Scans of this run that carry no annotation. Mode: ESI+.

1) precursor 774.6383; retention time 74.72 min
184.033 / 999; 756.416 / 160; 714.552 / 83; 751.003 / 76; 744.352 / 67; 731.553 / 60; 757.137 / 53; 510.495 / 45; 752.602 / 35; 768.027 / 32; 700.788 / 28; 184.979 / 28; 750.113 / 27; 186.141 / 25; 729.756 / 24; 717.764 / 24; 475.419 / 23; 758.927 / 23; 617.142 / 23; 742.649 / 21; 296.102 / 20; 391.803 / 20

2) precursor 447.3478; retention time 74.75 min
289.084 / 999; 141.093 / 556; 307.171 / 279; 99.101 / 94; 429.385 / 51; 149.083 / 34; 430.299 / 20; 438.873 / 11

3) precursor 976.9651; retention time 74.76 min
940.795 / 999; 928.926 / 889; 938.400 / 858; 667.687 / 846; 917.444 / 832; 919.103 / 736; 953.143 / 734; 748.742 / 694; 858.968 / 591; 931.354 / 583; 944.771 / 559; 730.732 / 555; 703.703 / 546; 575.570 / 545; 634.393 / 537; 791.560 / 506; 939.266 / 480; 959.232 / 474; 608.496 / 440; 659.640 / 419; 490.387 / 371; 954.219 / 355

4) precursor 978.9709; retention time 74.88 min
962.097 / 999; 704.752 / 939; 705.734 / 836; 574.548 / 757; 679.771 / 595; 677.853 / 586; 943.961 / 336; 961.233 / 323; 960.500 / 284; 935.012 / 278; 565.713 / 248; 719.785 / 240; 884.839 / 192; 678.870 / 187; 855.732 / 180; 593.615 / 178; 918.806 / 174; 651.825 / 169; 673.748 / 155; 942.740 / 142; 933.562 / 138; 568.050 / 132

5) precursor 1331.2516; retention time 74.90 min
1315.246 / 999; 1314.439 / 214; 954.964 / 144; 1055.060 / 114; 960.977 / 87; 723.086 / 80; 1312.861 / 78; 1279.385 / 76; 1090.997 / 73; 551.690 / 73; 926.898 / 73; 564.560 / 68; 761.925 / 59; 801.831 / 59; 995.877 / 59; 781.874 / 59; 987.193 / 57; 960.097 / 56; 1177.081 / 54; 668.755 / 54; 1195.263 / 52; 985.117 / 51

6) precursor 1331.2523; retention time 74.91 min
1299.688 / 999; 1291.558 / 829; 1273.441 / 775; 1270.438 / 770; 1313.202 / 749; 1268.520 / 696; 1275.961 / 672; 1287.795 / 516; 1200.089 / 491; 751.762 / 442; 1290.673 / 418; 1294.976 / 404; 1286.227 / 403; 763.913 / 344; 415.351 / 335; 1063.474 / 331; 1287.021 / 305; 1121.137 / 273; 786.813 / 273; 1260.219 / 239; 1006.523 / 238; 546.291 / 204

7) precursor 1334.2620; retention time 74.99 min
1317.473 / 999; 1260.310 / 297; 1315.676 / 182; 682.764 / 160; 1300.647 / 145; 1103.478 / 132; 833.706 / 129; 450.658 / 125; 1270.173 / 120; 1206.091 / 119; 1299.485 / 117; 815.052 / 94; 1316.629 / 87; 1107.401 / 81; 761.728 / 77; 1287.966 / 76; 579.453 / 74; 1288.686 / 72; 1318.587 / 71; 738.886 / 69; 644.856 / 69; 1125.181 / 67

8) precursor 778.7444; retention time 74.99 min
184.073 / 999; 185.077 / 214; 186.077 / 94; 563.620 / 52; 207.969 / 50; 437.387 / 48; 217.173 / 43; 678.335 / 42; 659.263 / 40; 97.892 / 40; 216.262 / 39; 320.299 / 39; 463.073 / 38; 146.981 / 38; 91.069 / 38; 188.878 / 35; 94.012 / 35

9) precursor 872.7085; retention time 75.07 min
183.994 / 999; 855.729 / 309; 854.905 / 138; 601.659 / 85; 687.750 / 70; 854.103 / 62; 608.429 / 47; 599.458 / 43; 573.682 / 42; 590.387 / 39; 577.526 / 38; 813.046 / 38; 760.908 / 33; 184.904 / 30; 814.204 / 24; 603.783 / 22; 616.456 / 21; 676.822 / 21; 575.504 / 21; 839.023 / 20; 313.216 / 20; 753.933 / 19

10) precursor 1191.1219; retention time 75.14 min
1173.217 / 999; 1135.411 / 318; 1132.495 / 284; 917.930 / 251; 1133.457 / 209; 1067.373 / 122; 1119.981 / 116; 885.563 / 110; 889.805 / 107; 688.779 / 105; 286.812 / 96; 1174.254 / 92; 685.776 / 87; 662.599 / 71; 1147.728 / 67; 967.214 / 66; 1175.248 / 64; 1101.242 / 55; 741.962 / 54; 744.128 / 47; 658.885 / 46; 1035.129 / 46

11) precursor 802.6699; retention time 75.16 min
184.022 / 999; 784.770 / 59; 785.602 / 20; 184.946 / 16; 767.103 / 15; 619.684 / 13; 410.870 / 12; 742.676 / 11; 782.160 / 11; 661.839 / 11

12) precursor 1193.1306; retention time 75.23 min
1175.863 / 999; 891.866 / 747; 909.664 / 438; 889.963 / 414; 890.965 / 268; 1151.285 / 198; 899.150 / 191; 948.027 / 191; 1137.350 / 190; 1172.349 / 189; 1162.813 / 185; 1158.618 / 176; 1133.363 / 166; 1109.167 / 164; 616.539 / 160; 918.963 / 150; 1178.145 / 146; 920.026 / 135; 1174.431 / 128; 1118.091 / 121; 556.302 / 120; 387.991 / 119

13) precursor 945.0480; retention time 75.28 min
926.870 / 999; 927.929 / 912; 910.209 / 338; 909.213 / 257; 761.766 / 194; 832.573 / 135; 901.897 / 129; 884.812 / 117; 467.431 / 110; 701.830 / 107; 750.276 / 101; 882.827 / 100; 645.744 / 99; 894.360 / 92; 885.841 / 92; 793.374 / 87; 298.321 / 85; 603.527 / 83; 777.438 / 75; 906.938 / 72; 866.763 / 71; 351.208 / 69

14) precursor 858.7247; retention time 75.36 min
183.997 / 999; 184.994 / 166; 841.695 / 112; 186.052 / 98; 840.834 / 93; 717.701 / 49; 746.812 / 44; 826.884 / 25; 822.206 / 18; 592.597 / 13; 277.291 / 13; 801.021 / 13; 825.505 / 13; 655.664 / 13; 510.573 / 13; 814.943 / 12; 839.960 / 11; 504.417 / 11; 373.263 / 11; 594.821 / 10

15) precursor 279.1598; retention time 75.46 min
261.227 / 999; 167.099 / 431; 243.243 / 232; 150.098 / 225; 262.135 / 213; 235.189 / 193; 219.032 / 160; 205.049 / 156; 190.979 / 147; 96.068 / 102; 149.053 / 97; 233.204 / 84; 236.267 / 83; 247.115 / 82; 163.147 / 79; 207.027 / 41; 159.056 / 38; 155.132 / 35; 98.906 / 34; 131.077 / 25; 177.163 / 19

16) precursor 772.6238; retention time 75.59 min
184.003 / 999; 755.889 / 81; 754.395 / 60; 755.211 / 48; 712.651 / 42; 743.071 / 39; 508.587 / 33; 504.303 / 27; 738.027 / 25; 730.110 / 23; 756.897 / 19; 184.900 / 19; 736.672 / 16; 749.922 / 14; 628.556 / 14; 749.142 / 13; 684.507 / 13; 678.472 / 13; 714.871 / 13; 516.602 / 12; 642.603 / 12; 454.512 / 12

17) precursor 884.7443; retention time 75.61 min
184.011 / 999; 866.919 / 187; 867.585 / 172; 866.141 / 109; 825.734 / 85; 772.770 / 66; 185.077 / 66; 298.217 / 52; 601.711 / 49; 848.885 / 49; 824.645 / 48; 618.640 / 41; 567.375 / 37; 410.418 / 36; 844.811 / 35; 854.228 / 34; 643.664 / 33; 620.736 / 32; 186.093 / 30; 830.927 / 29; 227.233 / 27; 853.002 / 27

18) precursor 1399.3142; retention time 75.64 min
1383.317 / 999; 1159.221 / 110; 586.628 / 58; 1227.337 / 56; 886.985 / 53; 884.644 / 48; 382.431 / 46; 860.970 / 44; 700.142 / 43; 1341.376 / 40; 627.569 / 35; 577.642 / 34; 685.612 / 33; 1009.019 / 32; 1345.589 / 32; 772.724 / 31; 762.731 / 29; 899.831 / 29; 898.637 / 28; 1340.372 / 28; 940.151 / 28; 654.626 / 28

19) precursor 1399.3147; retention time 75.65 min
1382.338 / 999; 1381.533 / 524; 477.843 / 252; 1352.949 / 233; 860.151 / 175; 1086.041 / 175; 1211.740 / 169; 557.509 / 166; 885.935 / 162; 789.793 / 160; 1152.205 / 143; 1186.080 / 139; 461.284 / 136; 339.401 / 134; 640.610 / 134; 1344.729 / 122; 1300.450 / 122; 1080.175 / 113; 487.564 / 106; 1190.294 / 102; 758.549 / 101; 811.987 / 96

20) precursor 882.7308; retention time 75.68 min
183.990 / 999; 864.492 / 81; 616.559 / 74; 823.856 / 54; 600.600 / 52; 614.449 / 48; 599.532 / 47; 865.640 / 43; 770.830 / 32; 625.920 / 32; 592.521 / 29; 699.647 / 25; 697.235 / 21; 500.293 / 21; 506.467 / 21; 875.019 / 20; 769.880 / 20; 642.620 / 19; 185.007 / 18; 508.337 / 16; 557.575 / 16; 741.751 / 16

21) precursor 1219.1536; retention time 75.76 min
917.922 / 999; 1177.048 / 311; 1201.431 / 252; 1187.283 / 208; 1158.960 / 174; 1174.448 / 137; 1109.736 / 135; 1200.685 / 120; 787.002 / 100; 1065.073 / 100; 1162.259 / 97; 1157.120 / 84; 1167.376 / 80; 1192.441 / 56; 546.208 / 46; 1122.024 / 39; 980.762 / 38; 975.859 / 29; 646.219 / 26

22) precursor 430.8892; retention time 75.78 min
320.919 / 999; 318.927 / 512; 208.904 / 105; 210.912 / 49; 413.298 / 34; 412.372 / 16; 99.052 / 12; 320.017 / 11

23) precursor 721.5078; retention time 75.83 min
184.007 / 999; 703.669 / 196; 185.040 / 101; 661.556 / 98; 702.747 / 92; 704.741 / 70; 647.627 / 67; 595.418 / 63; 580.496 / 54; 712.245 / 43; 663.283 / 40; 658.468 / 39; 533.541 / 38; 686.456 / 36; 623.536 / 34; 594.356 / 32; 687.681 / 29; 403.366 / 29; 665.518 / 26; 475.556 / 25; 557.157 / 25; 599.721 / 25

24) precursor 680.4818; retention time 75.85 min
663.476 / 999; 662.423 / 981; 624.494 / 503; 645.591 / 182; 623.621 / 177; 638.494 / 169; 353.256 / 122; 603.498 / 112; 606.430 / 108; 622.477 / 103; 650.356 / 82; 531.339 / 62; 575.343 / 61; 635.377 / 61; 671.994 / 61; 325.240 / 60; 660.673 / 54; 618.889 / 51; 578.601 / 49; 548.496 / 48; 415.702 / 46; 568.453 / 45

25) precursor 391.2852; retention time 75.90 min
279.117 / 999; 148.974 / 805; 113.090 / 267; 261.062 / 221; 166.981 / 159; 373.352 / 30; 259.947 / 16; 374.189 / 10

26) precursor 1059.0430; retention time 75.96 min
1040.963 / 999; 1023.184 / 661; 1022.275 / 618; 999.142 / 616; 1042.134 / 610; 1049.910 / 552; 1050.603 / 485; 778.454 / 404; 938.635 / 372; 707.457 / 321; 712.437 / 253; 956.830 / 253; 1034.160 / 246; 635.358 / 244; 968.715 / 226; 745.541 / 193; 663.696 / 181; 947.761 / 181; 574.764 / 169; 502.337 / 160; 985.272 / 132; 925.152 / 116

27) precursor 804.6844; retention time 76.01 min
184.011 / 999; 787.057 / 58; 591.403 / 36; 185.031 / 30; 663.588 / 20; 787.873 / 17; 758.904 / 13; 745.548 / 13; 566.682 / 11; 186.113 / 11

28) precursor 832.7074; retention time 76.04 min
183.982 / 999; 184.984 / 256; 814.499 / 129; 186.062 / 101; 355.011 / 92; 815.589 / 72; 823.829 / 48; 772.622 / 36; 503.326 / 30; 802.290 / 29; 664.227 / 24; 428.515 / 23; 775.100 / 20; 392.265 / 19; 790.944 / 19; 577.205 / 19; 809.386 / 19; 647.761 / 18; 594.399 / 18; 579.573 / 17; 727.845 / 17; 248.932 / 16

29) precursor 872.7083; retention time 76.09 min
184.025 / 999; 855.183 / 230; 855.854 / 140; 687.634 / 123; 573.590 / 46; 837.594 / 42; 601.557 / 38; 599.613 / 37; 575.556 / 36; 853.856 / 36; 840.133 / 35; 813.720 / 34; 767.317 / 34; 185.142 / 33; 834.275 / 33; 603.477 / 29; 831.390 / 26; 815.134 / 24; 826.945 / 24; 841.151 / 23; 504.340 / 22; 835.130 / 18

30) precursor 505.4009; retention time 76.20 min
487.420 / 999; 488.336 / 351; 496.888 / 214; 469.392 / 140; 447.324 / 127; 445.403 / 124; 449.070 / 101; 379.093 / 95; 417.229 / 88; 446.290 / 71; 459.406 / 69; 463.361 / 50; 489.816 / 46; 477.554 / 45; 428.469 / 42; 411.169 / 39; 470.260 / 38; 420.681 / 35; 377.731 / 35; 405.129 / 33; 407.911 / 33; 360.743 / 33

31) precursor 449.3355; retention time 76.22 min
431.345 / 999; 432.398 / 290; 389.077 / 272; 291.227 / 154; 413.331 / 108; 142.165 / 89; 290.240 / 85; 308.301 / 82; 440.364 / 80; 407.241 / 67; 391.226 / 63; 363.338 / 52; 143.104 / 50; 433.228 / 50; 289.057 / 47; 252.164 / 42; 309.169 / 41; 175.189 / 40; 349.404 / 38; 392.056 / 36; 404.283 / 36; 420.407 / 36

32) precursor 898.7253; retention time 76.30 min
183.978 / 999; 881.918 / 482; 881.224 / 188; 880.341 / 164; 599.622 / 141; 601.632 / 116; 838.664 / 109; 492.499 / 63; 889.733 / 62; 839.688 / 61; 877.207 / 51; 863.911 / 47; 637.349 / 45; 787.036 / 45; 514.852 / 40; 851.179 / 39; 884.755 / 37; 600.791 / 37; 411.329 / 36; 619.652 / 35; 618.657 / 33; 410.346 / 33

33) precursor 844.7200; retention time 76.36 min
184.061 / 999; 659.742 / 113; 826.789 / 112; 827.750 / 91; 784.672 / 72; 785.585 / 45; 810.115 / 43; 828.864 / 41; 820.020 / 33; 807.202 / 33; 464.515 / 30; 791.987 / 29; 753.696 / 28; 783.645 / 24; 812.832 / 23; 810.732 / 23; 819.360 / 23; 823.040 / 23; 816.221 / 22; 790.871 / 22; 298.141 / 21; 661.797 / 20

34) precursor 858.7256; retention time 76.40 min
183.995 / 999; 185.101 / 121; 185.970 / 67; 841.729 / 65; 840.960 / 59; 717.735 / 36; 594.495 / 25; 822.294 / 24; 823.318 / 19; 596.951 / 16; 798.951 / 15; 800.549 / 14; 820.467 / 13; 675.667 / 12; 673.652 / 12; 827.935 / 12; 602.431 / 11; 814.955 / 11; 799.680 / 11; 616.676 / 10; 589.435 / 10; 816.872 / 10

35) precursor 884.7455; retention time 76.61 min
183.977 / 999; 866.899 / 160; 866.182 / 114; 867.723 / 112; 824.545 / 43; 185.042 / 40; 616.559 / 39; 848.731 / 38; 687.459 / 26; 772.911 / 25; 410.462 / 25; 845.061 / 23; 617.358 / 23; 825.711 / 22; 878.119 / 21; 628.486 / 21; 821.632 / 21; 844.006 / 21; 627.671 / 20; 743.814 / 20; 869.072 / 20; 508.408 / 19

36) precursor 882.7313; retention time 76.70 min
184.011 / 999; 823.684 / 113; 616.551 / 87; 614.589 / 86; 626.650 / 74; 599.599 / 64; 822.777 / 53; 625.817 / 34; 865.999 / 31; 864.923 / 25; 642.678 / 25; 392.365 / 23; 824.379 / 22; 770.869 / 20; 827.060 / 18; 639.461 / 18; 699.604 / 17; 873.594 / 16; 612.224 / 14; 860.290 / 14; 506.460 / 13; 848.948 / 13

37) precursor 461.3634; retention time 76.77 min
443.324 / 999; 444.401 / 448; 289.155 / 435; 141.038 / 321; 303.099 / 279; 401.271 / 256; 155.073 / 212; 405.336 / 179; 307.296 / 155; 403.234 / 133; 419.289 / 120; 321.207 / 109; 425.306 / 102; 302.342 / 86; 402.253 / 71; 315.229 / 65; 385.224 / 65; 417.275 / 61; 459.211 / 60; 347.181 / 59; 418.191 / 59; 420.350 / 58

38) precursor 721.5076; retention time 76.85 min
184.087 / 999; 704.041 / 206; 703.146 / 178; 661.518 / 177; 685.233 / 138; 185.072 / 96; 545.247 / 77; 595.345 / 76; 623.645 / 71; 660.907 / 61; 678.695 / 55; 533.388 / 55; 679.451 / 54; 663.145 / 51; 551.540 / 41; 580.450 / 40; 704.690 / 39; 437.482 / 39; 537.560 / 38; 535.479 / 37; 600.948 / 34; 705.599 / 32

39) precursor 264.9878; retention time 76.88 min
222.976 / 999; 264.987 / 550; 223.978 / 460; 224.979 / 183; 221.992 / 82; 247.972 / 31; 241.988 / 29; 205.973 / 11; 207.976 / 10

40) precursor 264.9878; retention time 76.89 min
247.246 / 999; 123.161 / 145; 246.219 / 133; 205.163 / 120; 207.033 / 97; 191.231 / 90; 219.249 / 90; 149.178 / 80; 137.151 / 77; 248.211 / 74; 223.272 / 71; 109.107 / 61; 165.161 / 50; 229.206 / 41; 181.183 / 41; 153.159 / 37; 139.140 / 37; 221.198 / 37; 236.252 / 37; 113.133 / 29; 175.148 / 29; 135.159 / 29

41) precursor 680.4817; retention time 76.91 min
662.375 / 999; 624.332 / 573; 663.376 / 302; 634.449 / 141; 637.330 / 105; 608.506 / 103; 603.103 / 97; 671.640 / 97; 620.353 / 96; 650.427 / 90; 622.964 / 90; 568.422 / 90; 377.250 / 75; 512.259 / 72; 564.221 / 70; 649.456 / 68; 417.263 / 66; 658.128 / 59; 468.517 / 56; 606.530 / 54; 594.671 / 54; 537.382 / 53

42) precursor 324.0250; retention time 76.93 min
263.939 / 999; 264.910 / 453; 306.256 / 190; 307.198 / 68; 280.069 / 44; 222.119 / 42; 282.093 / 39; 266.162 / 33; 305.274 / 31; 212.145 / 27; 295.314 / 25; 268.324 / 24; 279.167 / 22; 224.166 / 22; 170.053 / 22; 194.141 / 20; 267.142 / 20; 165.092 / 17; 239.882 / 16; 207.959 / 16; 292.200 / 15; 234.116 / 15

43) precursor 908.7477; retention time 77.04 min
184.007 / 999; 849.787 / 812; 890.503 / 620; 891.589 / 460; 850.622 / 317; 607.703 / 312; 848.550 / 255; 625.655 / 254; 723.344 / 196; 796.867 / 170; 429.112 / 163; 431.125 / 160; 837.885 / 145; 355.182 / 126; 627.549 / 117; 626.554 / 115; 430.150 / 114; 879.111 / 96; 635.595 / 89; 883.011 / 89; 609.772 / 89; 794.631 / 82

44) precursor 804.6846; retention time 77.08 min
183.985 / 999; 786.692 / 76; 787.561 / 41; 184.985 / 40; 591.391 / 27; 566.539 / 26; 619.701 / 20; 775.762 / 20; 744.633 / 17; 575.801 / 15; 621.726 / 11; 768.537 / 11; 778.804 / 11; 706.687 / 11

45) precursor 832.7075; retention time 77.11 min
183.973 / 999; 184.976 / 201; 355.230 / 98; 815.579 / 82; 186.083 / 78; 814.597 / 47; 823.553 / 35; 772.747 / 22; 594.638 / 20; 745.637 / 19; 281.080 / 18; 770.859 / 18; 550.289 / 16; 817.004 / 16; 801.996 / 14; 429.267 / 14; 649.420 / 14; 730.684 / 13; 805.551 / 12; 359.253 / 11; 808.110 / 11; 580.636 / 11

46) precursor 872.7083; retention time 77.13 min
183.973 / 999; 855.613 / 240; 854.583 / 107; 573.608 / 61; 687.641 / 52; 590.776 / 49; 575.500 / 45; 835.944 / 42; 185.028 / 39; 837.866 / 39; 492.451 / 37; 812.757 / 34; 840.037 / 29; 813.653 / 27; 599.931 / 26; 185.985 / 22; 608.536 / 22; 749.139 / 20; 464.442 / 19; 601.284 / 18; 749.795 / 16; 602.260 / 16

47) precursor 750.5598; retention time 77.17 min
184.117 / 999; 732.706 / 575; 689.697 / 273; 707.650 / 224; 731.762 / 180; 725.053 / 149; 522.578 / 143; 661.817 / 139; 390.447 / 123; 652.680 / 117; 733.557 / 112; 387.418 / 104; 617.561 / 103; 185.119 / 103; 691.853 / 102; 592.648 / 100; 579.459 / 100; 646.264 / 97; 714.798 / 87; 359.414 / 79; 465.368 / 75; 526.629 / 75

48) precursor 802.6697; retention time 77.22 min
183.980 / 999; 784.544 / 48; 759.873 / 25; 770.869 / 22; 780.844 / 19; 564.454 / 17; 661.896 / 16; 538.500 / 16; 185.039 / 15; 766.740 / 14; 482.390 / 13; 700.763 / 10

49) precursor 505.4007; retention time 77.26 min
487.376 / 999; 488.414 / 334; 445.270 / 243; 496.823 / 162; 469.393 / 125; 446.280 / 96; 417.257 / 78; 447.224 / 67; 291.210 / 67; 463.323 / 65; 473.387 / 65; 470.464 / 64; 429.408 / 60; 427.370 / 56; 281.177 / 50; 449.419 / 48; 428.486 / 43; 181.206 / 41; 459.293 / 41; 333.285 / 40; 418.439 / 39; 404.228 / 39

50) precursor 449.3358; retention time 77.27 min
431.316 / 999; 389.260 / 423; 432.308 / 259; 291.197 / 244; 391.111 / 209; 290.212 / 184; 413.438 / 140; 142.137 / 114; 365.321 / 106; 289.169 / 95; 417.354 / 86; 308.252 / 77; 309.172 / 77; 319.379 / 76; 408.298 / 75; 351.361 / 68; 407.357 / 68; 392.277 / 65; 419.477 / 64; 387.288 / 59; 421.385 / 55; 404.772 / 55

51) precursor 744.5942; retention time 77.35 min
184.008 / 999; 603.613 / 537; 725.924 / 74; 726.546 / 72; 684.412 / 70; 504.476 / 68; 727.197 / 54; 708.272 / 36; 723.201 / 36; 685.421 / 32; 355.155 / 27; 700.011 / 26; 601.716 / 24; 702.739 / 24; 728.323 / 23; 443.403 / 22; 735.053 / 22; 721.495 / 18; 656.662 / 18; 697.383 / 17; 237.272 / 17; 604.268 / 16

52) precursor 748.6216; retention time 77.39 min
183.975 / 999; 730.741 / 102; 185.031 / 90; 364.349 / 82; 730.049 / 73; 705.440 / 60; 538.907 / 35; 458.164 / 23; 725.364 / 19; 720.025 / 19; 731.520 / 19; 185.988 / 19; 313.274 / 18; 690.349 / 18; 492.682 / 17; 726.651 / 15; 581.281 / 14; 549.530 / 14; 497.146 / 14; 644.243 / 13; 668.144 / 13; 438.420 / 13

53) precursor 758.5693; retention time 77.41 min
183.997 / 999; 503.123 / 196; 281.039 / 177; 740.468 / 159; 392.380 / 140; 364.345 / 106; 429.087 / 75; 420.395 / 68; 741.470 / 57; 617.711 / 56; 340.979 / 40; 504.150 / 34; 698.649 / 33; 367.391 / 25; 699.603 / 24; 395.406 / 22; 723.601 / 21; 430.154 / 21; 282.048 / 19; 749.907 / 18; 355.118 / 17; 742.168 / 15

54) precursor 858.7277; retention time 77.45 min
183.971 / 999; 184.999 / 121; 841.511 / 63; 186.106 / 35; 840.129 / 22; 798.623 / 21; 840.855 / 19; 594.622 / 15; 717.758 / 14; 849.722 / 11

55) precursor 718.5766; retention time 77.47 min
183.996 / 999; 700.151 / 244; 593.410 / 186; 700.947 / 181; 701.676 / 126; 579.440 / 92; 577.777 / 81; 671.229 / 60; 687.636 / 53; 620.474 / 51; 656.328 / 44; 694.294 / 43; 398.285 / 43; 618.714 / 43; 576.442 / 42; 254.008 / 39; 621.624 / 35; 657.847 / 34; 617.935 / 32; 480.425 / 32; 685.803 / 32; 507.204 / 31

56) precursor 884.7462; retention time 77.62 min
183.990 / 999; 866.478 / 116; 185.046 / 74; 824.589 / 57; 867.252 / 54; 875.302 / 50; 701.771 / 37; 825.299 / 21; 853.015 / 21; 847.553 / 21; 821.590 / 19; 617.570 / 18; 186.098 / 18; 782.530 / 18; 592.663 / 17; 628.458 / 17; 848.791 / 17; 799.855 / 17; 868.824 / 17; 826.941 / 16; 876.103 / 16; 616.462 / 15

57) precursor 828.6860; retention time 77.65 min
183.991 / 999; 769.630 / 106; 810.779 / 75; 811.658 / 65; 801.363 / 43; 687.710 / 33; 772.287 / 26; 785.926 / 26; 768.744 / 25; 819.332 / 24; 560.533 / 23; 767.417 / 20; 564.523 / 20; 184.919 / 19; 588.481 / 19; 529.393 / 18; 770.710 / 18; 545.619 / 15; 572.595 / 15; 784.801 / 14; 488.257 / 14; 786.570 / 13

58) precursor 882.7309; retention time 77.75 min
183.989 / 999; 823.729 / 155; 599.659 / 117; 822.715 / 112; 626.587 / 81; 625.631 / 74; 616.637 / 68; 865.008 / 37; 504.386 / 35; 600.621 / 34; 865.895 / 25; 699.754 / 23; 864.277 / 23; 824.781 / 22; 614.439 / 19; 506.475 / 18; 642.524 / 16; 822.042 / 13; 602.431 / 13; 846.653 / 12; 594.536 / 12; 698.817 / 11

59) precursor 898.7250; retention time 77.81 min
881.760 / 999; 184.013 / 886; 880.142 / 244; 880.857 / 230; 839.589 / 209; 599.592 / 152; 838.348 / 150; 601.733 / 129; 863.917 / 80; 577.611 / 70; 786.863 / 69; 859.105 / 62; 492.655 / 62; 504.384 / 60; 872.299 / 55; 870.467 / 52; 772.347 / 45; 603.520 / 43; 810.914 / 43; 854.216 / 42; 616.660 / 40; 864.970 / 40

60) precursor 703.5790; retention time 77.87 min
674.459 / 999; 184.155 / 887; 577.654 / 843; 684.286 / 542; 662.333 / 347; 660.565 / 308; 670.418 / 307; 260.187 / 284; 509.228 / 278; 453.286 / 274; 630.229 / 273; 185.189 / 256; 557.439 / 250; 685.611 / 229; 339.160 / 221; 433.500 / 217; 219.161 / 210; 579.415 / 208; 661.598 / 189; 690.946 / 186; 667.586 / 164; 254.114 / 148

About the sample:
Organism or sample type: Homo sapiens
MS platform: LTQ Orbitrap Velos
Study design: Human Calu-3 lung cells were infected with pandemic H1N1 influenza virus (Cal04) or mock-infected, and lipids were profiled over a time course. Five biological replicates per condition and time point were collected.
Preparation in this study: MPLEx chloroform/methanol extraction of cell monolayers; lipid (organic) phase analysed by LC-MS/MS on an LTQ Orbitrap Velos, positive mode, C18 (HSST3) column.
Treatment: mock infection
Extract: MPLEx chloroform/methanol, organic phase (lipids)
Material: cultured lung cells, lipid extract
Strain: Calu-3
Time: 24 h
Method: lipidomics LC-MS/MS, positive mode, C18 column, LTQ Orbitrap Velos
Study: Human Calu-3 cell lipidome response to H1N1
